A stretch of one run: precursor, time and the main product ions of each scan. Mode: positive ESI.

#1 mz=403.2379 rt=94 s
|m/z|Intensity|
|:-:|:-:|
|403.2376|10000|
|388.2119|799|
|387.2070|875|
|386.2037|395|
|373.1915|6256|
|359.1779|598|
|358.1655|271|
|347.1743|1004|
|345.1552|636|
|344.2819|312|
|228.1391|1365|
|216.1384|401|
|213.1130|368|
|202.1250|463|
|188.1049|896|
|176.1086|495|
|174.0904|397|
|87.0326|268|
|86.0331|325|
|85.0307|531|

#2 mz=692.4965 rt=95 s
|m/z|Intensity|
|:-:|:-:|
|692.4932|10000|
|675.4945|130|
|675.4651|1429|
|589.1784|255|
|577.5185|2825|
|535.3022|278|
|528.3188|1310|
|518.3294|2208|
|518.2690|137|
|498.7766|134|
|459.2345|348|
|400.3267|210|
|305.2558|310|
|293.1812|505|
|261.2126|170|
|209.1092|152|
|184.0730|156|
|177.1165|120|
|133.0831|179|
|131.0701|120|
|104.1088|199|
|89.0584|156|

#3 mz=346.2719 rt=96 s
|m/z|Intensity|
|:-:|:-:|
|346.2750|10000|
|329.2605|405|
|329.2093|531|
|329.0783|202|
|329.0068|4885|
|311.2313|443|
|311.1292|197|
|252.9986|1322|
|251.0002|884|
|176.9835|477|
|174.9955|1726|
|98.9849|2052|
|88.1169|210|

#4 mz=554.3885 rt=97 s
|m/z|Intensity|
|:-:|:-:|
|554.3945|1324|
|496.3404|10000|
|478.3294|633|
|184.0739|1241|

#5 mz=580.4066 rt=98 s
|m/z|Intensity|
|:-:|:-:|
|580.4105|1887|
|522.3555|10000|
|184.0730|3208|

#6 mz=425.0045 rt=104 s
|m/z|Intensity|
|:-:|:-:|
|408.3455|9533|
|408.2636|6435|
|407.3495|10000|
|407.2567|2857|
|365.1561|1352|
|338.2068|1952|
|244.9147|2216|
|240.1581|1097|
|239.1432|4103|
|239.1323|1642|
|133.0863|1633|
|100.1141|1062|
|89.0634|1335|
|88.1141|1660|
|86.0301|2735|
|85.0305|7177|
|60.0864|1919|
|59.0660|1088|

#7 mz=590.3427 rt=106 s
|m/z|Intensity|
|:-:|:-:|
|590.3515|10000|
|573.4088|1871|
|573.1943|632|
|572.2358|316|
|560.3077|417|
|532.3318|533|
|531.2736|203|
|530.1210|304|
|528.1405|809|
|510.4415|3530|
|502.2824|345|
|493.4124|1956|
|473.2540|383|
|438.2123|369|
|427.3048|364|
|385.2224|259|
|373.2812|340|
|367.2890|738|
|283.1673|148|
|264.0547|215|
|209.1242|255|
|184.0854|179|
|184.0731|358|
|88.1137|1415|

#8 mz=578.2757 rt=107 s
|m/z|Intensity|
|:-:|:-:|
|578.2753|2091|
|518.2543|8589|
|457.2021|10000|
|321.2114|447|

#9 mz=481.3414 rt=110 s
|m/z|Intensity|
|:-:|:-:|
|463.3016|4252|
|420.2579|604|
|340.2939|10000|
|339.2901|1376|
|309.2988|743|

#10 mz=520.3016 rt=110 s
|m/z|Intensity|
|:-:|:-:|
|504.3631|1993|
|504.3444|797|
|498.7913|1981|
|498.7818|792|
|489.7933|1178|
|489.7691|3140|
|475.2169|6380|
|461.2588|5037|
|460.2607|1903|
|459.2073|2661|
|458.1965|1899|
|457.2086|10000|
|457.1916|6314|
|401.1969|6041|
|321.2175|2384|
|315.2828|630|
|192.9527|1110|
|184.0722|5107|
|136.9350|831|
|104.1051|1086|
|88.1186|833|

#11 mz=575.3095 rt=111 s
|m/z|Intensity|
|:-:|:-:|
|575.3113|10000|
|515.1780|64|
|515.1379|445|
|455.1110|298|
|444.3760|118|
|372.2358|54|
|100.1127|373|
|59.0631|692|

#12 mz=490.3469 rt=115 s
|m/z|Intensity|
|:-:|:-:|
|490.3514|10000|
|473.3183|79|
|472.3584|394|
|455.3607|271|
|455.3360|792|
|447.2552|166|
|430.1950|75|
|430.1782|75|
|390.1899|72|
|327.2844|470|
|327.2665|66|
|313.2783|128|
|312.1010|128|
|310.3199|149|
|310.3033|64|
|100.1131|1190|
|88.1189|68|
|59.0632|1151|

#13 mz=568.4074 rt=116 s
|m/z|Intensity|
|:-:|:-:|
|568.4085|1354|
|510.3560|10000|
|492.3441|580|
|184.0741|1197|

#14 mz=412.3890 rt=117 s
|m/z|Intensity|
|:-:|:-:|
|412.3872|10000|
|395.3304|499|
|395.2827|356|
|377.2862|279|
|377.2012|279|
|354.3376|1001|
|354.2356|202|
|354.2024|562|
|352.3169|1447|
|352.1957|449|
|336.3335|592|
|335.2971|263|
|325.2824|550|
|324.3274|452|
|295.2662|246|
|228.1932|271|
|193.1555|199|
|143.1488|544|
|102.1314|471|
|100.1142|4490|
|88.1154|1963|
|83.0881|626|
|59.0642|3628|

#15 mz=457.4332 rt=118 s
|m/z|Intensity|
|:-:|:-:|
|457.4360|10000|
|440.2704|1409|
|439.3261|338|
|415.1884|766|
|415.1697|821|
|399.2704|483|
|398.2560|2091|
|397.2875|1285|
|328.2958|730|
|305.2319|282|
|296.2055|277|
|284.3069|408|
|284.2953|770|
|282.2829|406|
|277.2075|403|
|254.1555|257|
|192.9583|373|
|189.1813|332|
|88.1136|6380|
|88.0804|303|
|59.0624|516|

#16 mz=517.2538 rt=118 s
|m/z|Intensity|
|:-:|:-:|
|502.3278|827|
|476.2453|575|
|459.3751|565|
|458.2953|10000|
|457.3054|563|
|457.2802|2291|
|456.9461|675|
|456.1701|1351|
|420.3669|540|
|414.2656|1322|
|328.2956|493|
|327.2823|699|
|161.0153|401|
|119.0840|671|
|104.1098|493|

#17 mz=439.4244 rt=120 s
|m/z|Intensity|
|:-:|:-:|
|421.2936|5580|
|396.2651|640|
|365.2688|1208|
|319.1957|633|
|285.2987|5101|
|284.2971|951|
|267.2875|10000|
|266.2842|1887|
|155.0085|442|
|88.1135|597|

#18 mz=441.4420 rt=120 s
|m/z|Intensity|
|:-:|:-:|
|423.3127|10000|
|423.2881|1753|
|398.2743|4408|
|381.2265|863|
|354.2015|6650|
|300.3055|3063|
|285.2991|2984|
|269.2881|3624|
|267.2891|2889|
|173.1005|2324|
|88.1150|6607|

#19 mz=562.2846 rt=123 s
|m/z|Intensity|
|:-:|:-:|
|562.2837|2776|
|502.2594|10000|
|441.2068|9697|

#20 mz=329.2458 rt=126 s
|m/z|Intensity|
|:-:|:-:|
|329.2461|10000|
|312.1628|253|
|311.3176|288|
|252.9976|2457|
|251.0009|1186|
|176.9892|1240|
|174.9919|2434|
|98.9853|5850|
|80.9748|258|

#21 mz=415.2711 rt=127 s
|m/z|Intensity|
|:-:|:-:|
|355.2480|418|
|355.2173|1448|
|295.1952|10000|

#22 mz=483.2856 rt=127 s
|m/z|Intensity|
|:-:|:-:|
|483.2895|10000|
|466.4113|332|
|466.3881|374|
|464.3275|373|
|464.3109|899|
|459.2199|3018|
|459.1963|518|
|446.2975|365|
|446.2273|244|
|441.2059|3103|
|428.2218|239|
|410.2096|467|
|403.1888|231|
|346.9679|573|
|310.3119|972|
|303.1791|201|
|292.2966|1094|
|283.1757|1007|
|240.2352|519|
|216.9082|283|
|192.9561|641|
|136.9353|270|
|133.0883|333|
|132.1449|265|
|132.1326|265|
|118.9235|293|
|104.1100|233|
|86.1013|214|

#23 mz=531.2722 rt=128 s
|m/z|Intensity|
|:-:|:-:|
|531.2721|4052|
|472.2884|10000|
|471.2849|1482|
|411.1830|625|
|119.0830|883|
|104.1094|680|

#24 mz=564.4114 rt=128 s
|m/z|Intensity|
|:-:|:-:|
|521.2351|443|
|506.3594|10000|
|504.2760|1271|
|504.2538|639|
|503.2610|504|
|502.2564|742|
|465.3175|1740|
|443.2127|1422|
|441.2079|575|

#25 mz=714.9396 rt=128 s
|m/z|Intensity|
|:-:|:-:|
|714.9375|2832|
|656.2366|514|
|625.2762|472|
|613.2128|526|
|595.2042|518|
|564.2145|897|
|502.2560|620|
|465.3174|426|
|464.3116|10000|
|459.2188|2534|
|446.2994|1287|
|441.2066|712|
|390.2899|466|
|310.3070|1037|
|292.3128|430|
|292.2975|1182|

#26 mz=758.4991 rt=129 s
|m/z|Intensity|
|:-:|:-:|
|758.4969|8105|
|502.2597|10000|
|441.2077|7451|

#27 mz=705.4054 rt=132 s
|m/z|Intensity|
|:-:|:-:|
|705.4116|10000|
|664.3797|1599|
|645.4594|126|
|645.4140|251|
|645.3908|140|
|645.3054|77|
|603.3929|65|
|585.3826|1142|
|473.2566|91|
|389.1635|188|
|295.1945|343|
|59.0631|218|

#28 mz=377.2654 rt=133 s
|m/z|Intensity|
|:-:|:-:|
|377.2648|10000|
|336.2151|240|
|317.1985|109|
|317.1792|155|
|295.1925|1938|
|256.9668|550|

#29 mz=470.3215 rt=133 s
|m/z|Intensity|
|:-:|:-:|
|470.3177|10000|
|452.3276|407|
|427.3225|330|
|427.2765|6143|
|409.2679|977|
|347.3151|495|
|329.2948|405|
|161.0198|911|

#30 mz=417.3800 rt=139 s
|m/z|Intensity|
|:-:|:-:|
|417.3813|10000|
|400.3528|259|
|400.3306|557|
|400.1549|78|
|399.3116|233|
|381.3117|303|
|373.1877|75|
|357.2149|330|
|326.2703|105|
|321.2109|104|
|299.1780|134|
|298.2798|402|
|297.1956|948|
|296.1835|134|
|295.1962|434|
|293.1840|66|
|284.2689|196|
|283.2570|163|
|199.0749|110|
|190.9440|134|
|109.1197|61|
|89.1160|220|
|88.1137|392|
|59.0717|112|
|59.0626|398|

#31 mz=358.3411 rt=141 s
|m/z|Intensity|
|:-:|:-:|
|358.3377|1464|
|341.0927|10000|
|256.9628|1901|
|229.0422|457|
|152.0597|440|
|88.1140|608|
|59.0640|1057|

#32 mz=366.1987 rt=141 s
|m/z|Intensity|
|:-:|:-:|
|349.2903|956|
|331.9539|430|
|314.9327|558|
|306.3011|574|
|306.2393|941|
|279.0941|10000|
|223.1041|1155|
|201.0464|1357|
|181.0555|600|
|88.1123|3865|

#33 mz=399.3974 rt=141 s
|m/z|Intensity|
|:-:|:-:|
|381.3457|1221|
|381.3146|6839|
|354.3483|1127|
|339.3464|4989|
|339.2409|1007|
|339.0017|1150|
|338.9748|1246|
|338.3425|1533|
|321.2076|2146|
|319.2921|558|
|312.1723|552|
|300.2914|1444|
|299.1591|10000|
|279.2130|2002|
|256.9641|2170|
|213.1308|570|
|199.0896|1212|
|199.0731|5124|
|143.0116|592|
|124.9951|553|
|119.0881|710|
|102.1311|658|
|100.1153|2058|
|95.0905|635|
|88.1132|2200|
|83.0892|546|
|59.0627|1301|
|55.0567|580|

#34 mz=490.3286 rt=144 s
|m/z|Intensity|
|:-:|:-:|
|490.3288|10000|
|473.3429|262|
|472.3834|82|
|472.3138|1176|
|470.8049|65|
|455.3370|139|
|454.3664|208|
|432.2655|63|
|429.1239|78|
|416.2975|358|
|391.2876|59|
|370.2264|58|
|341.3071|157|
|336.3279|1188|
|328.3206|54|
|318.3125|1213|
|275.2715|129|
|142.0359|63|
|121.1004|110|
|100.1128|692|
|88.1141|54|
|83.0888|89|

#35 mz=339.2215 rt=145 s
|m/z|Intensity|
|:-:|:-:|
|322.3409|456|
|321.2102|10000|
|297.1945|438|
|280.1062|425|
|278.9546|424|
|256.9691|916|
|159.0005|1526|
|102.1281|632|

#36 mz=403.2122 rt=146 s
|m/z|Intensity|
|:-:|:-:|
|403.2133|10000|
|368.3199|244|
|345.2221|473|
|321.2152|1055|

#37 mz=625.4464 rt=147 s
|m/z|Intensity|
|:-:|:-:|
|625.4459|10000|
|608.3992|93|
|565.2032|112|
|563.3256|269|
|527.3815|108|
|526.3745|316|
|525.3706|108|
|524.3699|1409|
|507.2863|85|
|506.3600|64|
|503.2254|191|
|477.2291|62|
|459.2216|81|
|341.3125|70|
|184.0765|109|
|184.0661|64|
|104.1063|253|

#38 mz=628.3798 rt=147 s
|m/z|Intensity|
|:-:|:-:|
|628.3804|10000|
|610.3743|957|
|592.3566|1979|
|574.3569|1138|
|568.3418|491|
|546.3474|1215|
|544.3383|8711|
|526.3229|354|
|487.2790|412|
|466.3349|449|
|276.0587|432|
|188.0942|372|

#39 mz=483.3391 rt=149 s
|m/z|Intensity|
|:-:|:-:|
|465.3188|4259|
|422.2777|686|
|342.3084|10000|
|341.3068|1433|
|311.3138|958|

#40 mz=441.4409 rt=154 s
|m/z|Intensity|
|:-:|:-:|
|441.4397|5020|
|383.3075|427|
|381.2337|2081|
|321.2107|10000|
|88.1135|3767|

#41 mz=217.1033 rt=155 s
|m/z|Intensity|
|:-:|:-:|
|217.1049|10000|
|157.0155|3489|
|155.0735|1179|
|118.0861|343|
|98.9738|3230|
|88.1148|296|
|83.0498|144|
|54.9946|468|

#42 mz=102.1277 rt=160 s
|m/z|Intensity|
|:-:|:-:|
|102.1297|10000|
|60.0845|3269|
|60.0480|4626|

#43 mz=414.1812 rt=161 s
|m/z|Intensity|
|:-:|:-:|
|414.1834|2576|
|397.2980|747|
|397.2410|747|
|379.2956|913|
|302.1523|652|
|102.1286|1793|
|88.1137|10000|
|88.0909|1144|
|59.0620|792|

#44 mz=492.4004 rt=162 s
|m/z|Intensity|
|:-:|:-:|
|492.4007|6726|
|475.3376|758|
|475.2955|10000|
|433.2833|759|
|433.2652|517|
|432.2254|413|
|419.2305|7238|
|411.0916|504|
|363.1954|978|
|363.1734|9155|
|325.2061|448|
|307.1060|3367|
|251.0499|2715|
|175.1126|405|
|163.0136|846|
|102.1281|9123|
|100.1146|414|
|88.1160|754|
|60.0827|648|

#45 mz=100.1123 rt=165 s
|m/z|Intensity|
|:-:|:-:|
|100.1140|8335|
|83.0873|7002|
|55.0581|10000|

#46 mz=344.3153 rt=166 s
|m/z|Intensity|
|:-:|:-:|
|344.3136|2092|
|327.2061|759|
|327.0771|10000|
|327.0094|4121|
|309.1972|441|
|251.0463|568|
|250.9972|1656|
|215.0268|1007|
|174.9909|2009|
|98.9853|1866|
|88.1142|412|

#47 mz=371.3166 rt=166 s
|m/z|Intensity|
|:-:|:-:|
|355.0718|1711|
|355.0567|1711|
|354.3461|7974|
|354.3228|1139|
|353.2916|1138|
|353.1497|568|
|326.2943|1639|
|270.1744|1492|
|268.2697|1982|
|143.1552|724|
|129.0519|1669|
|123.1139|1343|
|102.1346|917|
|101.0669|608|
|89.1145|857|
|88.1109|3001|
|59.0639|10000|
|55.0559|673|

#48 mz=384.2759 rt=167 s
|m/z|Intensity|
|:-:|:-:|
|384.2796|10000|
|367.3647|1474|
|367.2751|2210|
|367.1984|603|
|349.3630|392|
|349.0162|588|
|325.2905|567|
|324.2262|566|
|323.9371|755|
|297.2333|2169|
|297.2009|602|
|288.9332|3473|
|288.9123|891|
|283.1192|353|
|279.1529|701|
|255.1234|2902|
|248.2531|495|
|227.1320|2423|
|214.1594|460|
|193.0894|728|
|121.0663|923|
|117.0946|340|
|102.1305|1412|
|100.1100|629|
|88.1158|2689|
|59.0738|242|
|59.0646|483|
|59.0548|403|

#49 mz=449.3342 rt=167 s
|m/z|Intensity|
|:-:|:-:|
|449.3387|10000|
|376.3188|309|
|366.2153|183|
|366.1943|122|
|345.0106|237|
|294.3026|164|
|292.8758|163|
|218.1487|282|
|88.1178|179|
|84.0898|88|
|59.0638|2162|

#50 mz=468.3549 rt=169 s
|m/z|Intensity|
|:-:|:-:|
|466.8418|792|
|451.3606|1370|
|450.3256|10000|
|425.3027|2338|
|407.2916|488|
|394.3025|1413|
|314.3321|5530|
|313.3294|1987|
|312.3291|2161|
|296.3227|9814|
|295.3204|3371|
|294.3167|4801|
|283.1756|4311|
|177.1109|703|
|133.0882|584|

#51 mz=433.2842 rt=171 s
|m/z|Intensity|
|:-:|:-:|
|433.2841|10000|
|416.2709|360|
|416.2456|240|
|377.2078|1544|
|375.2230|342|
|375.2076|684|
|372.1876|1022|
|349.1903|110|
|333.1570|215|
|216.1404|130|
|216.1268|260|
|188.1151|81|
|173.0883|232|
|173.0744|310|

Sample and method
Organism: Mus musculus
Material: sciatic nerve
Health: diabetic
Genotype: db/db
Enos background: +/+
Data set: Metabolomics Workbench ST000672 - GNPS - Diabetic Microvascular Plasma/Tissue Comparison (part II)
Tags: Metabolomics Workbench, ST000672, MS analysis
